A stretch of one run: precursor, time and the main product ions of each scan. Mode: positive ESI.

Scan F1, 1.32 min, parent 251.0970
strong (>30%): 234.9522
medium (5-30%): 80.9430 121.0546 134.9359 137.9461 138.9637 146.9313 194.9480 198.9290 199.9234 204.9458 216.9455 217.9221 235.9471

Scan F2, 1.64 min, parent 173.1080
strong (>30%): 118.0696 131.0622 132.0801
medium (5-30%): 93.0630 94.0696 104.0579 117.0610 118.9592 119.0721 133.0900 134.9430 138.9564 170.9649 173.1071

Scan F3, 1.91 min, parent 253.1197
strong (>30%): 198.9347 234.9537
medium (5-30%): 83.0564 127.0081 163.0307 174.9824 180.9223 187.0836 200.9261 216.9286 223.0106 235.9507 236.9453 239.9341

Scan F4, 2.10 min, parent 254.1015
strong (>30%): 198.9276 234.9507
medium (5-30%): 128.0752 161.9620 174.9903 175.9875 180.9158 199.9330 200.9304 204.9394 216.9443 235.9577 236.9429 246.1062

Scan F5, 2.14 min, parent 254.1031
strong (>30%): 234.9481
medium (5-30%): 108.0750 128.0092 163.0302 180.9251 185.9318 185.9684 198.9336 200.0617 216.9467 218.9348 235.9518 236.9452
weak (<5%): 132.0815

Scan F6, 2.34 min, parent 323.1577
strong (>30%): 102.0954
medium (5-30%): 110.0660 146.0589 158.0636 162.0609 174.0509 178.0502 203.0254 204.0645 215.0974 234.0814 246.0896 255.0897 278.1367

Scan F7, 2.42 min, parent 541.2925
strong (>30%): 213.1236
medium (5-30%): 165.1043 183.1131 208.1095 209.0936 240.9260 294.1347 311.1681 312.1497 315.1168 329.1814 378.0349 409.1956 541.2940

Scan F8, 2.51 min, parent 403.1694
strong (>30%): 134.0992
medium (5-30%): 110.0683 126.0602 130.0907 133.0641 135.1053 136.0798 151.1269 197.1294 213.0669 217.0858 225.0806 242.1180 297.0473

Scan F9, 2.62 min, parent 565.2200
strong (>30%): 134.0995 197.1293
medium (5-30%): 127.0429 130.0906 135.1005 151.1259 189.0877 198.1329 223.1093 233.1505 241.1169 385.1504 386.1549
weak (<5%): 261.0273

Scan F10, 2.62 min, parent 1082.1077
strong (>30%): 144.0833 161.1087
medium (5-30%): 145.0855
weak (<5%): 145.0440 201.0799 269.1262 279.1240 467.2194 534.2695 567.2361 701.2129 707.1927 717.7622 789.4041

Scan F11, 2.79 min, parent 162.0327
strong (>30%): 89.0444 116.0522 134.0627 144.0466
medium (5-30%): 90.0422 106.0697 107.0610 117.0593 132.0522 133.0566 143.0409 146.0618 148.0461
weak (<5%): 115.0482

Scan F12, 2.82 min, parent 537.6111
strong (>30%): 162.0564 208.0607 453.0591
medium (5-30%): 190.0508 209.0641 282.0281 454.0639 471.0698 472.0704
weak (<5%): 163.0599 191.0537 264.0165 300.0368 455.0612

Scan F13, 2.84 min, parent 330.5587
strong (>30%): 162.0569 282.0276
medium (5-30%): 163.0607 190.0503 210.0431 228.0554 238.0386 246.0069 254.0326 256.0486 264.0176 283.0300 300.0376
weak (<5%): 208.0612

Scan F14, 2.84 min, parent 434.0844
strong (>30%): 230.0420
medium (5-30%): 162.0566 190.0507 208.0607 282.0275
weak (<5%): 163.0596 209.0632 264.0163 300.0387

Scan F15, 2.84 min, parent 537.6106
strong (>30%): 162.0567 190.0510 208.0611 453.0592 471.0693
medium (5-30%): 209.0648 282.0265 454.0623 472.0733
weak (<5%): 163.0614 191.0541 455.0625

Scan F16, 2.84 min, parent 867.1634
strong (>30%): 453.0578 471.0685
medium (5-30%): 208.0607 454.0620 472.0717
weak (<5%): 455.0629

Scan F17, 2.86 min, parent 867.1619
strong (>30%): 453.0577 471.0688
medium (5-30%): 208.0595 454.0617 472.0747
weak (<5%): 455.0608 698.0583

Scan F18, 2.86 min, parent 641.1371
strong (>30%): 208.0610 453.0583
medium (5-30%): 162.0565 190.0507 209.0646 230.0437 454.0603 471.0677 472.0700
weak (<5%): 191.0541 437.0818 455.0566

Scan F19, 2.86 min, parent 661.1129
strong (>30%): 282.0271 453.0583 471.0694
medium (5-30%): 162.0576 190.0492 208.0592 246.0068 264.0157 283.0290 300.0369 454.0653 472.0750
weak (<5%): 230.0379 455.0693

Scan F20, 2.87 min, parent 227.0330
strong (>30%): 162.0569
medium (5-30%): 116.0526 134.0626 144.0466 163.0592 174.0245 184.0058 192.0350 202.0164 208.0262 210.0449 220.0254
weak (<5%): 200.0024 211.0484

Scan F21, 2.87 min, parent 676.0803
strong (>30%): 469.0322 470.0343
medium (5-30%): 162.0585 190.0498 208.0611 396.0443 397.0443 399.0526 423.0332 424.0332 425.0416 441.0448 453.0875 466.1496

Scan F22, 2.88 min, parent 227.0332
strong (>30%): 162.0557
medium (5-30%): 116.0545 134.0629 144.0470 163.0612 174.0218 192.0299 202.0175 208.0303 210.0433 220.0323
weak (<5%): 174.9869 203.0167 211.0507

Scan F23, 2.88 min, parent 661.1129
strong (>30%): 282.0279 453.0586 454.0614 471.0718
medium (5-30%): 141.1040 162.0558 190.0510 246.0078 264.0108 283.0319 300.0307 301.0414 361.2093 472.0834

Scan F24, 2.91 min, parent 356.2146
strong (>30%): 110.0751
medium (5-30%): 130.0701 136.0741 146.0641 156.0763 158.0859 162.0539 178.0950 179.0215 210.1186 213.0955 254.0379 266.0140 310.2066

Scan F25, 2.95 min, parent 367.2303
strong (>30%): 179.1199 350.2098
medium (5-30%): 84.0875 110.0725 120.0873 125.0641 130.0906 136.0745 151.1272 162.0632 178.1100 180.1215 182.0750 308.1897

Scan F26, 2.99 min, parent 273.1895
strong (>30%): 100.0802 160.1115 167.1561 168.1405
medium (5-30%): 86.1031 101.0631 144.0869 161.1128 162.0599 169.1455 212.0722 214.1463 215.1490 234.9514

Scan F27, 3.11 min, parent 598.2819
strong (>30%): 156.0778 177.0568 267.1697
medium (5-30%): 110.0698 145.0337 157.0820 168.0844 178.0624 209.0651 251.1492 268.1721 293.1216 293.1532 583.1637

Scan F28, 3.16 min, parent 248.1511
strong (>30%): 155.1204 225.0903
medium (5-30%): 84.0871 91.0581 112.1157 113.0743 119.0534 120.0602 146.0612 179.0854 207.0871 210.0727 226.0930 238.0360

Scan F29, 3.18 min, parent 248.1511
strong (>30%): 225.0927 238.0377
medium (5-30%): 84.0862 107.0532 112.1176 113.0750 131.0525 155.1211 156.1239 210.0685 211.0720 220.0332 226.0941 240.0539

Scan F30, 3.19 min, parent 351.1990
strong (>30%): 123.0592 162.0569
medium (5-30%): 84.0852 116.0540 128.0537 129.0741 144.0460 146.0620 181.0883 208.1487 237.0817 238.0439 248.0258 266.0303

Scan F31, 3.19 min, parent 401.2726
strong (>30%): 146.0625 266.0336
medium (5-30%): 86.1013 100.0812 147.0657 167.1574 192.0665 195.1507 213.1602 214.0479 230.0146 238.0396 240.0537 248.0212

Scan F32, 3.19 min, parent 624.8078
strong (>30%): 437.0420 622.0272
medium (5-30%): 192.0683 434.1136 436.0356 623.0274
weak (<5%): 146.0627 364.0489 373.1306 392.0435 409.0455 434.2261 435.0422 438.0463

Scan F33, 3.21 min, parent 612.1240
strong (>30%): 266.0326 421.0685
medium (5-30%): 146.0636 230.0102 248.0237 267.0363 284.0435 422.0734 439.0786 440.0851
weak (<5%): 192.0687 240.0543 423.0701

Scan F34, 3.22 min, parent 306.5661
strong (>30%): 146.0623 266.0329
medium (5-30%): 147.0673 174.0555 220.0274 222.0443 230.0110 238.0387 240.0529 248.0243 267.0365 284.0431
weak (<5%): 186.0250 202.0174

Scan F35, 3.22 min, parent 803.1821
strong (>30%): 421.0677
medium (5-30%): 422.0739 423.0704 439.0797 440.0819
weak (<5%): 192.0675 214.0455 246.0912 266.0351 425.0658 425.1631 441.0877

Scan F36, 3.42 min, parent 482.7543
strong (>30%): 156.0784 187.1440 215.1399
medium (5-30%): 116.0733 188.1474 225.0769 225.1169 229.1508 230.1163 241.1047 251.1268 277.1894 427.1208 481.2379

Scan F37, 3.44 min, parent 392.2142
strong (>30%): 86.1012 98.1004 120.0843 199.1447
medium (5-30%): 110.0740 117.0719 119.0949 123.0440 154.1251 171.1541 187.1475 247.1055 259.0851 264.1337

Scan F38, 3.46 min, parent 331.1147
strong (>30%): 123.0472
medium (5-30%): 110.0724 115.0566 120.0873 136.0817 137.0631 147.0461 149.0615 160.0533 161.0606 173.0628 174.0644 175.0797 213.0568

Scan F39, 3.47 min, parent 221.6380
strong (>30%): 162.0571
medium (5-30%): 107.0553 116.0525 134.0632 144.0450 163.0608
weak (<5%): 95.0874 108.0552 130.0704 145.0703 148.0429 174.9878

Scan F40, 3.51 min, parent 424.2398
strong (>30%): 100.0806 118.0900
medium (5-30%): 101.0820 128.0750 159.0922 213.1615 231.1697
weak (<5%): 82.0696 86.1009 120.0865 123.0592 130.0671 232.1699 241.1570

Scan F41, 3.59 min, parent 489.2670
strong (>30%): 116.0749 120.0849 145.0616 199.1450 227.1403
medium (5-30%): 98.1006 171.1508 185.0909 200.1416 209.0930 231.1318 243.0769 259.1204 263.1335

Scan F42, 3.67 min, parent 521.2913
strong (>30%): 118.0906 206.1184 231.1698 259.1640 263.1385
medium (5-30%): 100.0803 116.0739 120.0834 207.1195 211.1451 220.1339 232.1742 277.1902 425.2408

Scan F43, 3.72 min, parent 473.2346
strong (>30%): 114.1057 255.1012 297.1109 315.1205 473.2381
medium (5-30%): 107.0522 120.0843 131.1324 187.1450 223.0757 256.1050 298.1131 316.1268 414.1895

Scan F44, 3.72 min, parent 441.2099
strong (>30%): 98.0652 225.0925 267.0972 441.2127
medium (5-30%): 115.0886 147.0470 147.1129 157.1112 173.0630 223.0767 226.0989 256.1472 283.1002 285.1092

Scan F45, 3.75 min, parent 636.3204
strong (>30%): 263.1385 323.1593 470.2278 585.2909
medium (5-30%): 279.1335 293.1478 295.1632 341.1693 359.1800 377.1893 440.2168 488.2394 555.2796 621.3130

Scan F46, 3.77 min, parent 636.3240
strong (>30%): 263.1380 323.1582 341.1687 470.2266 555.2791 585.2903 621.3060
medium (5-30%): 279.1324 293.1470 295.1626 349.1925 359.1804 377.1904 440.2151

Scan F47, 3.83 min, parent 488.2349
strong (>30%): 108.0489 138.0566 166.0508
medium (5-30%): 86.1010 120.0847 122.0648 126.0588 162.0554 167.0542 170.1189 181.0985 183.1532 217.1309 295.1658

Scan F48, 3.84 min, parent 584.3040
strong (>30%): 181.0964 187.1444 232.1416 294.1742
medium (5-30%): 86.1014 136.0778 215.1396 229.0835 259.1059 260.1319 263.1306 276.1631 351.2134 451.2283

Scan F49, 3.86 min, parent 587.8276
strong (>30%): 187.1461 215.1389
medium (5-30%): 86.1033 173.0989 180.0998 181.0981 188.1475 263.1404 301.1772 329.1822 339.1533 408.2271 585.3170 586.2922

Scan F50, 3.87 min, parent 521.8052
strong (>30%): 218.1037 331.1830
medium (5-30%): 116.0751 120.0809 187.1097 211.1428 217.1191 229.1537 245.1105 263.1364 275.1501 313.1752 332.1928 359.1813

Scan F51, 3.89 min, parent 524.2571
strong (>30%): 218.1017
medium (5-30%): 110.0736 116.0734 120.0843 142.0901 200.0926 206.1187 212.1269 219.1047 228.0872 287.1488 292.1610 331.1820 339.1206

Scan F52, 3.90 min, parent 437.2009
strong (>30%): 437.2040
medium (5-30%): 147.0494 153.0199 180.1035 184.0755 188.0739 197.1328 206.1160 237.0949 241.1072 264.0778 291.0629 293.0731 293.1698

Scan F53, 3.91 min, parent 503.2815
strong (>30%): 116.0746 120.0839 213.1609
medium (5-30%): 86.1023 112.1152 136.0408 136.0774 169.1362 177.0593 197.1290 214.1632 241.1580 263.1412 281.1136

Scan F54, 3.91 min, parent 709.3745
strong (>30%): 267.1714 709.3776
medium (5-30%): 175.1201 250.1457 268.1706 415.2245 416.2238 443.2184 465.2294
weak (<5%): 272.1808 337.1208 444.2233 555.3121 586.1793

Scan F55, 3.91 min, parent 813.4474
strong (>30%): 467.2139
medium (5-30%): 213.1214 242.1128 281.1158 313.1492 367.1962 371.1537 426.2293 465.2469 468.2114 575.3238 589.2899 592.3071 699.3285

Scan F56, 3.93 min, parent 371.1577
strong (>30%): 371.1590
medium (5-30%): 84.0852 120.0833 121.1070 137.0656 170.0922 173.0975 197.0652 198.0969 215.0417 241.0981 242.1020 269.0992 353.1471

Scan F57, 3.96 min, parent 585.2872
strong (>30%): 166.0511
medium (5-30%): 116.0747 120.0847 122.0652 126.0590 138.0569 167.0535 180.1035 251.1358 277.1483 295.1625 541.2576 585.2910
weak (<5%): 181.0977

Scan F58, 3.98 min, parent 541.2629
strong (>30%): 251.1366
medium (5-30%): 120.0841 144.1038 166.0503 229.1550 233.1177 234.0798 252.1396 273.1228 279.1301 311.1701 527.2469 539.3032 541.2599

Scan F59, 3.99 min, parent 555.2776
strong (>30%): 136.0420
medium (5-30%): 120.0828 137.0456 221.1255 246.1143 264.1383 265.1544 266.1514 311.1738 359.1926 511.2579 512.2534 555.2790
weak (<5%): 213.1233

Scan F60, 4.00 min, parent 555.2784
strong (>30%): 136.0413
medium (5-30%): 110.0746 116.0721 120.0834 137.0442 180.1027 215.1395 221.1262 237.1569 263.1319 265.1545 266.1430 289.1363 511.2493

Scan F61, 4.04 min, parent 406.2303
strong (>30%): 86.1018 100.0800 112.1154 169.1355 213.1603
medium (5-30%): 82.0712 101.0778 120.0843 124.1162 126.1313 141.1424 152.1100 214.1636 348.0826

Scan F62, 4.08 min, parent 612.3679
strong (>30%): 157.1359 185.1301 242.1514 270.1802 327.2397
medium (5-30%): 243.1524 271.1916 318.1813 341.2242 355.2285 355.2708 431.2593 454.3003 612.3656

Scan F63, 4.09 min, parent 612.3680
strong (>30%): 157.1371 185.1294 242.1481 270.1798 355.2378
medium (5-30%): 171.1132 213.1571 243.1487 271.1860 318.1852 327.2337 341.2141 431.2613 454.2985

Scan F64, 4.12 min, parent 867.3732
strong (>30%): 867.3760
medium (5-30%): 147.0788 186.0825 199.1184 200.0774 208.0615 303.1140 346.1765 431.1831 598.2189 698.3693 849.3882 863.6760 864.2794

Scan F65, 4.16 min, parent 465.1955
strong (>30%): 110.0761 156.0795 465.1956
medium (5-30%): 133.0295 133.0650 145.1050 148.0084 150.0594 180.1011 187.1446 215.0493 232.1754 263.0783 420.2794

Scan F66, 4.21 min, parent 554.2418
strong (>30%): 554.2427
medium (5-30%): 233.1657 295.1618 518.2176 536.2364 537.2422 538.2293
weak (<5%): 86.1021 120.0839 136.0418 136.0834 167.0840 197.1306 551.3221

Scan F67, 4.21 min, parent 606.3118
strong (>30%): 206.1179 277.1901 440.2515 458.2624
medium (5-30%): 207.1217 236.1253 278.1956 293.1857 359.1598 441.2512 442.2560 459.2649 606.3162
weak (<5%): 107.0539

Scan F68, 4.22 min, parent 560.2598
strong (>30%): 192.1041 560.2614
medium (5-30%): 116.0757 120.0826 185.0905 187.1452 193.1067 215.1370 229.1610 244.1666 263.1368 269.1860 305.1865 558.2421

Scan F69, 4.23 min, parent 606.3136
strong (>30%): 206.1181 277.1899 440.2522 458.2629
medium (5-30%): 207.1209 222.1111 236.1279 278.1931 293.1854 441.2489 442.2668 459.2664 606.3159
weak (<5%): 425.2435

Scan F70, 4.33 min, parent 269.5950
strong (>30%): 145.0291 177.0559
medium (5-30%): 107.0836 137.1053 165.1301 178.0620 189.1656 225.0449 237.0007 240.0773 253.0197 254.0070 255.0143 268.0461

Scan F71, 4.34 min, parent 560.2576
strong (>30%): 560.2594
medium (5-30%): 116.0742 120.0847 187.1455 192.1032 211.1126 215.1432 263.1366 271.1615 299.1563 299.2077 305.1860 333.1836 558.2489

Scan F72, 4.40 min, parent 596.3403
strong (>30%): 227.1148 322.1891 340.1988 345.1783 463.2691 468.2438 470.2631 554.2397 593.3344
medium (5-30%): 350.1890 368.1988 481.2701 555.2477 594.3373

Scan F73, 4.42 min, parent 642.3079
strong (>30%): 642.3102
medium (5-30%): 86.1019 141.1078 180.1019 185.1274 191.0616 201.1251 406.1276 407.1246 414.1785 494.2160 621.2859
weak (<5%): 263.1362 349.1382

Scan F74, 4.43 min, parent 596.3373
strong (>30%): 343.1633 344.1710 345.1740
medium (5-30%): 346.1756 468.2467 469.2528 470.2585 593.3344 594.3362
weak (<5%): 271.1435

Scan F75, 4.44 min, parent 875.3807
strong (>30%): 875.3820
weak (<5%): 213.1303 227.1731 229.1547 233.1615 243.1687 249.1707 259.1090 261.1673 263.1371 285.1866 318.1382 560.2747 854.3992

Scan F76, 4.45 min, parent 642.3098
strong (>30%): 642.3187
medium (5-30%): 136.0789 159.0911 167.0686 180.1109 223.1407 247.0755 253.0286 275.1660 343.1628 352.1382 406.1355 502.2798 593.3311

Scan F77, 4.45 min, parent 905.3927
strong (>30%): 905.3930
weak (<5%): 177.0570 261.1571 263.1361 374.2411 391.1851 423.1795 431.1294 461.1837 593.3359 594.3313 902.4631 902.8874 903.3832

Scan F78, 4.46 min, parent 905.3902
strong (>30%): 905.3953
medium (5-30%): 903.3709
weak (<5%): 201.0535 244.1316 261.1641 293.1482 325.1059 414.2064 431.2071 463.1824 483.2249 511.2936 574.2394 593.3317

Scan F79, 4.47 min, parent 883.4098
strong (>30%): 323.0886 439.1818 617.2465 618.2489
medium (5-30%): 267.1693 315.1325 324.0941 422.1629 440.1924 554.2385 589.2524 590.2571 615.2336 619.2585

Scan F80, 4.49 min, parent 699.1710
strong (>30%): 369.0607 387.0725
medium (5-30%): 370.0641 388.0753 389.0749 405.0933
weak (<5%): 149.0589 187.1367 344.1796 353.0971 367.1900 410.0843 697.4052 699.1664

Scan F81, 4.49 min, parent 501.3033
strong (>30%): 217.1710 245.1660 273.1570
medium (5-30%): 98.1018 116.0753 133.1044 134.0974 184.0794 185.1285 218.1723 228.0477 246.1749 369.0620 387.0751

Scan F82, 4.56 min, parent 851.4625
strong (>30%): 282.1841 413.2731
medium (5-30%): 120.0809 204.0788 246.1883 263.1402 411.2052 414.2755 415.2846 439.1828 589.2563 720.3712 721.3624 807.9949

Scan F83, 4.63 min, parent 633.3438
strong (>30%): 264.1221 377.2065
medium (5-30%): 116.0755 175.0403 177.0498 184.0740 202.0755 229.1566 325.1458 329.1467 405.2160 406.2036 538.2411 630.2994

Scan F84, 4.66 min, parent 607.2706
strong (>30%): 180.1041 303.1688 607.2745
medium (5-30%): 120.0872 157.1044 182.0845 202.1421 287.1367 301.1550 304.1732 320.1752 510.2184 554.2425 563.2487

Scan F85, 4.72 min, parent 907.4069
strong (>30%): 907.4102
medium (5-30%): 163.0801 303.1684 305.1871 417.1934 474.2861 905.3870
weak (<5%): 425.2392 460.1965 484.1354 516.2871 544.2612 633.3069 634.2040

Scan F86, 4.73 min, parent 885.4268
strong (>30%): 267.1691 619.2645
medium (5-30%): 116.0709 209.0765 319.0615 351.0877 353.1007 425.2073 441.1978 455.2704 463.1380 600.6459 620.2745 885.4216

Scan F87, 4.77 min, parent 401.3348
strong (>30%): 228.0475
medium (5-30%): 95.0892 109.1057 182.0617 229.0469 242.1711 366.3016
weak (<5%): 98.0607 121.1008 133.1051 231.2099 348.2792 349.3023 383.3258

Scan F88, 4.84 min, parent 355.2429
strong (>30%): 184.2091 200.2013 202.2167 355.2428
medium (5-30%): 95.0846 105.0726 110.0779 119.0888 124.0756 133.1031 147.1176 159.1186 194.1561 201.1992

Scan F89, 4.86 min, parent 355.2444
strong (>30%): 200.2012 202.2169
medium (5-30%): 95.0920 105.0702 133.1061 143.0882 153.0883 161.0958 183.1149 184.2084 185.1312 198.1852 201.2044 203.2131

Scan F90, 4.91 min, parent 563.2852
strong (>30%): 225.1587 253.1557 263.1381
medium (5-30%): 116.0742 120.0859 169.1408 177.0545 181.1371 209.1326 226.1670 254.1541 273.1636 400.2133 561.3294

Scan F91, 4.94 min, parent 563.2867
strong (>30%): 225.1597 253.1531
medium (5-30%): 109.1085 116.0774 120.0839 152.1113 169.1378 181.1384 226.1664 263.1395 273.1566 561.2540 561.2906 561.3361

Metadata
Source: Mus musculus
Acquired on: maXis 4G
Time: time point 2
Material: feces
Extract: methanol-water (7:3)
Treatment: phenylalanocholic, leucocholic and tyrosocholic acid gavage
Project: Bile acids gavage experiment
Tags: bile acids, mice
